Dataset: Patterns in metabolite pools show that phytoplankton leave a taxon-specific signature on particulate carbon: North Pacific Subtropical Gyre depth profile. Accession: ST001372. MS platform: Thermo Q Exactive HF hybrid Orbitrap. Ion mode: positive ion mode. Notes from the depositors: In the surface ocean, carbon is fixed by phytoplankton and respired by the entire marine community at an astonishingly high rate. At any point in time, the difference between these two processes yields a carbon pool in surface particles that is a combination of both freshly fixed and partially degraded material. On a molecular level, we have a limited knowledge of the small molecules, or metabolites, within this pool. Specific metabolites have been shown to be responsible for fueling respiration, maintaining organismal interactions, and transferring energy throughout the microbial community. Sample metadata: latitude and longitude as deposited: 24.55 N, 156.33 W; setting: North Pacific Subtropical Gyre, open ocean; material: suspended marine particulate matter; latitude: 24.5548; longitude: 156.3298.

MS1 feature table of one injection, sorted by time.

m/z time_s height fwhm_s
183.989 164 1.3e5 81
298.186 164 1.3e5 4
159.077 164 1.1e5 157
185.117 164 8.5e4 17
171.101 164 7.9e4 3
92.071 164 7.0e4 126
213.149 164 5.6e4 40
269.211 164 4.4e4 116
313.143 164 4.2e4 19
130.159 164 3.9e4 5
132.066 164 2.0e5 156
176.103 164 7.8e4 146
184.072 164 3.9e4 23
444.163 165 5.3e4 4
110.522 165 2.0e5 10
98.048 165 4.3e4 39
142.052 166 4.2e4 4
149.092 166 1.2e5 146
106.050 166 2.7e5 150
147.113 166 3.9e4 21
388.254 167 1.3e5 4
99.014 167 4.2e4 8
371.228 167 5.2e4 4
171.138 167 2.7e5 8
189.149 167 2.4e5 7
216.096 167 2.0e5 5
171.102 167 9.9e4 3
159.102 167 5.0e4 3
184.108 168 8.3e4 161
213.283 168 6.0e4 4
214.900 168 5.9e4 4
211.130 168 5.7e4 7
131.045 169 1.5e5 168
97.515 169 4.2e4 14
179.093 169 5.9e5 162
171.101 169 5.7e4 1
372.223 169 6.9e4 7
175.108 169 4.0e4 4
171.102 171 6.3e4 3
216.095 171 2.2e5 5
170.129 171 7.7e4 159
377.178 171 4.0e4 7
104.035 171 1.6e5 149
115.123 171 6.4e4 149
118.062 171 5.1e4 13
402.234 173 3.9e4 3
99.014 173 4.3e4 4
90.056 173 6.6e5 153
127.087 173 5.5e5 169
104.071 173 4.4e5 174
189.149 173 1.9e5 1
169.122 173 1.9e5 5
171.102 173 1.0e5 2
232.120 173 9.2e4 1
245.096 173 8.0e4 3
159.102 173 7.3e4 4
129.055 173 7.2e4 13
135.077 174 2.5e5 156
361.147 174 6.9e4 7
98.014 175 4.1e4 16
214.064 175 6.2e4 5
110.522 176 2.0e5 5
216.095 176 1.9e5 14
384.223 176 7.6e4 6
356.192 176 8.8e4 6
199.119 176 8.2e4 160
99.513 177 5.2e4 10
339.165 177 4.2e4 6
136.062 177 7.0e5 2
141.047 177 2.5e5 2
217.107 178 3.9e4 4
266.160 178 5.9e5 4
292.175 178 4.2e4 3
294.191 179 7.0e5 4
197.154 179 7.7e4 11
127.039 179 6.2e5 2
99.045 179 3.2e5 4
113.024 179 1.9e5 2
200.038 179 1.8e5 2
102.075 179 1.5e5 190
171.102 179 8.4e4 6
152.082 179 8.0e4 175
183.986 179 5.6e4 16
298.159 179 4.4e4 18
133.086 179 4.3e4 25
217.105 179 4.1e4 5
113.035 179 4.0e4 24
128.107 179 4.4e5 62
134.045 179 2.6e5 138
91.051 179 1.8e5 145
137.096 179 4.9e4 4
100.040 181 4.3e5 153
133.097 181 4.2e5 152
150.085 181 1.9e5 6
218.073 181 5.7e4 5
204.098 181 4.7e4 59
208.191 182 3.4e5 6
172.108 182 3.1e5 147
196.091 182 3.1e5 6
146.129 182 7.4e4 145
